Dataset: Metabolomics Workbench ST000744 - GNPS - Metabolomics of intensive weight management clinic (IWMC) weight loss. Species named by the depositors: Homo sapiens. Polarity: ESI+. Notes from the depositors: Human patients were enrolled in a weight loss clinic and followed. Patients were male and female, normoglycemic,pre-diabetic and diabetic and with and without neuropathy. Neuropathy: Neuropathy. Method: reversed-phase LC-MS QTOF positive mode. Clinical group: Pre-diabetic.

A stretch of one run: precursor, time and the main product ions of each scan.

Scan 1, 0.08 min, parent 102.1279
strong (>30%): 60.0450 102.1243
medium (5-30%): 60.0817

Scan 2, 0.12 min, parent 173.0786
strong (>30%): 113.9478
medium (5-30%): 67.0579 69.9563 71.9371 112.9178 128.0594 131.0872 131.9598 154.9671 154.9825 155.0673 155.0963

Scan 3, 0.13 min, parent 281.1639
strong (>30%): 149.0238 150.0268 151.0285 281.1656
medium (5-30%): 122.0316 205.0869 206.0853 207.0913

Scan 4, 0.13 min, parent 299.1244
strong (>30%): 130.9390 186.9987 243.0678 299.1254
medium (5-30%): 59.0631 96.9486 149.0250 151.0240 198.1148 240.9119 243.0577 281.2501 282.1796
weak (<5%): 57.0718 220.9803

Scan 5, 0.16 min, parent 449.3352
strong (>30%): 59.0631 449.3411
medium (5-30%): 171.1465
weak (<5%): 283.9850 325.2199 342.9507 344.9531 367.2435 388.8777 388.9598 404.9485

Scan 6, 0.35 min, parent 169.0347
strong (>30%): 126.0257 141.0362 152.0052
medium (5-30%): 53.0139 69.0083 70.0400 96.0169 98.0325 124.0107 151.0302
weak (<5%): 55.0298 123.0779 125.0685 152.0922

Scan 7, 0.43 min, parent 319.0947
strong (>30%): 136.9400 138.9383 220.9414 319.0970
medium (5-30%): 218.9423 234.9183 236.9153
weak (<5%): 220.9031

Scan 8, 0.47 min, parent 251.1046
strong (>30%): 209.1178 251.1059
medium (5-30%): 149.0252 153.0515
weak (<5%): 94.9278 97.0679 107.0840 112.8927 114.8925 121.0308 127.1135 135.0464 139.0419 149.0658 151.0836 168.0126 168.9511 176.8770 177.0514 193.1230 233.1226 233.1539

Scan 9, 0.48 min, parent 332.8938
strong (>30%): 136.9398 234.9179 332.8968

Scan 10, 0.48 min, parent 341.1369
strong (>30%): 341.1375
medium (5-30%): 160.9015 176.8746 243.0202
weak (<5%): 114.8938 116.8964 147.1181 185.1263 209.0572 229.0346 253.0815 253.0986 253.1184 254.8598 259.0738 259.1090 259.1195 306.1862 323.2511

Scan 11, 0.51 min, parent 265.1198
strong (>30%): 135.0794 149.0208 265.1226
medium (5-30%): 91.0557 105.0712 107.0868 114.8946 133.0667 138.9768 247.1393 247.1693
weak (<5%): 67.0525 71.0565 112.8918 113.0591 121.0270 121.1000 166.9484 192.1378 193.0908 205.0570 205.0888

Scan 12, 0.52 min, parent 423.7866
strong (>30%): 136.9434 221.1519 285.0154 326.1148 326.1703 346.0099 347.0266 363.9102 364.0933 371.2501 379.9398 379.9638 389.2734 407.2762
medium (5-30%): 96.9223 147.1185 307.9061 341.9825 347.0452 353.2484 364.1337 389.3046

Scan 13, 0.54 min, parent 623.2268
strong (>30%): 623.2256
medium (5-30%): 219.1744 325.0972
weak (<5%): 220.1778 337.0931 376.9314 388.1820 409.1601 425.1371 425.1699 427.1410 453.1638 563.2386 621.2495

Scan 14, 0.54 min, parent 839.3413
strong (>30%): 425.1370 453.1677
medium (5-30%): 839.3417

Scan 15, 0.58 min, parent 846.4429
strong (>30%): 415.2121 432.2389
medium (5-30%): 119.0856 281.1392 846.4447
weak (<5%): 135.0802

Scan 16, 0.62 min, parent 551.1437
strong (>30%): 453.1689
medium (5-30%): 551.1415

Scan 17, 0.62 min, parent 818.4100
strong (>30%): 415.2118 432.2389 818.4150
medium (5-30%): 119.0846 387.1810 404.2073

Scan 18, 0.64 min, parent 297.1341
strong (>30%): 133.0635 149.0226 150.0263 280.1660
medium (5-30%): 81.0699 121.0290 151.0731 205.0862 206.0930 279.1288 279.2261

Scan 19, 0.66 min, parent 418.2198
strong (>30%): 119.0851 120.0889 418.2200
medium (5-30%): 121.0938
weak (<5%): 107.0840 108.0920 133.0659 135.0784 136.0853 298.1214 383.2170

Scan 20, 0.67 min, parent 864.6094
strong (>30%): 415.2129 416.2104 417.2299 432.2121 432.2441 433.2344 453.1634 453.1814
medium (5-30%): 282.1426 298.1364 416.2293 432.2332 433.2828 448.2675 450.2186 450.2569 450.2928 450.3542 451.1354 451.1458 451.1708 454.1693

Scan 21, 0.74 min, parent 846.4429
strong (>30%): 415.2116 432.2384
medium (5-30%): 119.0855 281.1385 846.4443

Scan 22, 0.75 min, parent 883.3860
strong (>30%): 453.1684 469.1794 883.3898
medium (5-30%): 437.1943 454.1721 455.1685 467.1808 468.1886

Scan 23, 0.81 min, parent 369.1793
strong (>30%): 313.1205 369.1832
medium (5-30%): 83.0499 175.0174 257.0551
weak (<5%): 227.0486

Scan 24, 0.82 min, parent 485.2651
strong (>30%): 71.0616 88.1119 404.3583 432.3603 450.3654 467.3772 468.3757
medium (5-30%): 59.0617 89.1121 89.1204 172.1226 281.2532 317.2495 337.2430 390.3453 403.3638 413.3379 414.3329 414.3557 425.1325 431.3523 449.3708

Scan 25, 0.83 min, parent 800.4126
strong (>30%): 369.1806 415.2087
medium (5-30%): 119.0852 281.1381 313.1203 386.2104 432.2399 800.4122

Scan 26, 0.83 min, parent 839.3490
strong (>30%): 425.1443 453.1678 839.3596
medium (5-30%): 424.1589 454.1744 455.1698

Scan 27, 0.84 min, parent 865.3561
strong (>30%): 451.1564 451.2094 453.1687
medium (5-30%): 437.1960

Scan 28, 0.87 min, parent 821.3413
strong (>30%): 407.1843 437.1951 453.1691

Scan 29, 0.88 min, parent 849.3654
strong (>30%): 435.1610 849.3753
medium (5-30%): 416.2185 417.2207 437.1951 453.1701

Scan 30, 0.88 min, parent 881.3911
strong (>30%): 453.1704 467.1862 881.3925
medium (5-30%): 495.2239

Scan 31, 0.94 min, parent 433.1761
strong (>30%): 119.0857 416.2172
medium (5-30%): 120.0887 133.0646 135.0798 136.0834 281.1392 282.1426

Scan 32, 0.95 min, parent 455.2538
strong (>30%): 455.2554
medium (5-30%): 59.0628 119.0853 438.2367
weak (<5%): 120.0894 304.1643 420.3152

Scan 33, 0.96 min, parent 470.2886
strong (>30%): 389.3442 417.3397 435.3491 453.3513
medium (5-30%): 74.0981 133.0864 327.2028 399.3269 407.3509 429.1336
weak (<5%): 89.0606 184.0712 279.2320 416.3704

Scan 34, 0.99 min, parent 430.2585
strong (>30%): 88.1132 430.2558
medium (5-30%): 119.0876 133.0647 251.1270 279.1211 413.1990 413.2306
weak (<5%): 115.0753 133.0979 133.1052 225.1822 245.1161 263.1344 263.2365 311.1288 357.1646 368.0046 370.1769 377.3047 395.1784 395.3132

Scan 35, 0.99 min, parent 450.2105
strong (>30%): 119.0857 433.1786
medium (5-30%): 397.3109 432.3564 450.2094
weak (<5%): 135.0804 415.3198

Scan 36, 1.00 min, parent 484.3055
strong (>30%): 403.3565 413.3429 431.3510 449.3621 467.3694 484.3047
medium (5-30%): 88.1122 327.2009 389.3425 395.3286 421.3682
weak (<5%): 385.3488

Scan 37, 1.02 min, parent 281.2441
strong (>30%): 149.0234 150.0268 151.0279
medium (5-30%): 121.0295 123.0329 133.0652 135.0808 206.0865 207.0912 263.2345
weak (<5%): 205.0872

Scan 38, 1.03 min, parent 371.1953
strong (>30%): 59.0623 371.1985
medium (5-30%): 157.1039 185.1306 268.2618 315.1357
weak (<5%): 133.0642 175.0142 353.2014

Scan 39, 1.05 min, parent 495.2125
strong (>30%): 495.2152
medium (5-30%): 184.0733
weak (<5%): 59.0622 86.0978 104.1072 185.0768 435.1415 435.1574 435.1874 477.2237 477.3199

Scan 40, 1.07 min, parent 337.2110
strong (>30%): 59.0622 337.2125
medium (5-30%): 133.0645
weak (<5%): 159.1147 187.1128 279.0891

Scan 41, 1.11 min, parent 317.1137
strong (>30%): 317.1163
medium (5-30%): 282.2526 300.2623
weak (<5%): 141.1268 236.2416 246.2299 254.2566 256.9605 264.2395 281.2385 300.2359

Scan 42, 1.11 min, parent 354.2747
strong (>30%): 88.1118 354.2760
medium (5-30%): 103.0794 133.0659 337.1737 337.2183 337.2408 337.2904
weak (<5%): 157.1266 175.1283 271.9324 337.1903

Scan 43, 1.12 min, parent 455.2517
strong (>30%): 59.0622 455.2525
weak (<5%): 395.3631 401.3427 419.3521 437.3524 438.2432

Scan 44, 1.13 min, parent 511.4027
strong (>30%): 476.3803 494.4040 511.4076
medium (5-30%): 59.0615 97.0745 366.2685 415.3643 430.3676 439.3569 440.3588 458.3664 458.3965 475.3769 493.3022 493.3772 493.3951 494.2447
weak (<5%): 344.2515 405.3791 453.1700 475.3903 476.3586

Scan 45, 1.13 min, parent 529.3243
strong (>30%): 494.3839 512.3991
medium (5-30%): 59.0629 133.0832 350.3140 448.3798 456.2972 458.3875 476.3714 476.3999 494.4047 512.4354 527.5984
weak (<5%): 280.2264 315.2343 371.1639 372.2232 493.3814 527.6324

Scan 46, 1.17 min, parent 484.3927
strong (>30%): 403.3589 431.3524 449.3646 467.3694 484.3891
medium (5-30%): 88.1125 327.2012 389.3347 413.3431 421.3664
weak (<5%): 263.2297 407.3506

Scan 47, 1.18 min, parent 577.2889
strong (>30%): 577.2900
medium (5-30%): 59.0624
weak (<5%): 133.0865 517.2261 517.3353 559.3819 560.3670

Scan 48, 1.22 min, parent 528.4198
strong (>30%): 387.2855 493.3951 511.3996 528.4186
medium (5-30%): 251.1994 349.2989 349.3173 385.2809 386.2785 405.3874 411.3654 415.2247 433.3669 439.3797 447.3990 451.3914 457.3552 457.3723 475.3644 475.3867 510.2706 510.3020

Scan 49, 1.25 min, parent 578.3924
strong (>30%): 520.3400
medium (5-30%): 184.0721 502.3292 578.3923

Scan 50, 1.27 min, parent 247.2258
strong (>30%): 107.0752 173.0989 188.0949 212.1380 222.8024 222.9162 227.1944
medium (5-30%): 89.0681 127.9582 149.1011 168.0912

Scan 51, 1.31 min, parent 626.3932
strong (>30%): 568.3394
medium (5-30%): 184.0725 550.3311 591.4745 609.4760 626.3878

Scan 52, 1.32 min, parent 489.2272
strong (>30%): 489.2286
medium (5-30%): 59.0626 119.0864 416.2145 472.2776
weak (<5%): 105.0676 120.0889 133.0600 135.0822 136.0846 249.1154 409.3593 415.1980 415.2239 418.3825 431.1788 454.4198 471.3420 472.3463 472.3908

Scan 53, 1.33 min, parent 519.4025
strong (>30%): 501.3894 519.4037
medium (5-30%): 184.0728 314.2784 323.2780 359.2959 403.3636 437.2001 451.1791 459.2590 460.2545 465.3625 483.3872 517.6542
weak (<5%): 146.9778 146.9890 245.0009 313.0648 403.3324 484.3668 502.3168 502.3427

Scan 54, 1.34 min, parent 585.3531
strong (>30%): 59.0624 113.0983 171.1527 299.1447 525.2767 526.2206 526.2423 527.2956
medium (5-30%): 104.1082 170.1481 299.1327 415.2037 473.2655 489.3606 526.2832 543.3374 544.2919 568.4152

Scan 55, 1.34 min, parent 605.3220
strong (>30%): 605.3179
medium (5-30%): 520.3347 547.3600
weak (<5%): 59.0634 86.0946 184.0723 185.0735 520.3702 529.3250 545.2720 546.3408 546.3668 547.3923 587.4309 603.3677 603.4284

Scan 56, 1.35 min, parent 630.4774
strong (>30%): 572.3370 630.4751
medium (5-30%): 184.0713 459.2720
weak (<5%): 279.2328 281.2490 317.2729 595.4918 613.4065 613.4445 613.4724 613.4963

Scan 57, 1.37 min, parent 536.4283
strong (>30%): 501.3946 519.4078
medium (5-30%): 223.1665 277.2215 339.2564 340.2502 357.2768 369.2831 389.3427 393.3014 405.3058 465.3718 477.2272 478.2028 483.3793 518.3675
weak (<5%): 261.1953 295.2267 381.2770 385.3076 403.3463

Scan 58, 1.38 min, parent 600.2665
strong (>30%): 415.2556 600.2744
medium (5-30%): 133.0880 479.1861 483.2489 518.3232 540.2392 542.3232 583.4473
weak (<5%): 59.0629 89.0592 104.1054 177.1130 221.1394 437.2077 459.2490 529.4299 538.2256 547.4348 565.3853 565.4523 598.5770

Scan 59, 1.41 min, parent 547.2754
strong (>30%): 184.0734 547.2784
medium (5-30%): 104.1076 185.0761 529.3323 529.3506 530.3797
weak (<5%): 59.0629

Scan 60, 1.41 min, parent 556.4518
strong (>30%): 521.4210 539.4303
medium (5-30%): 343.2603 371.2308 379.2883 391.3574 485.3971 503.4104
weak (<5%): 467.3872
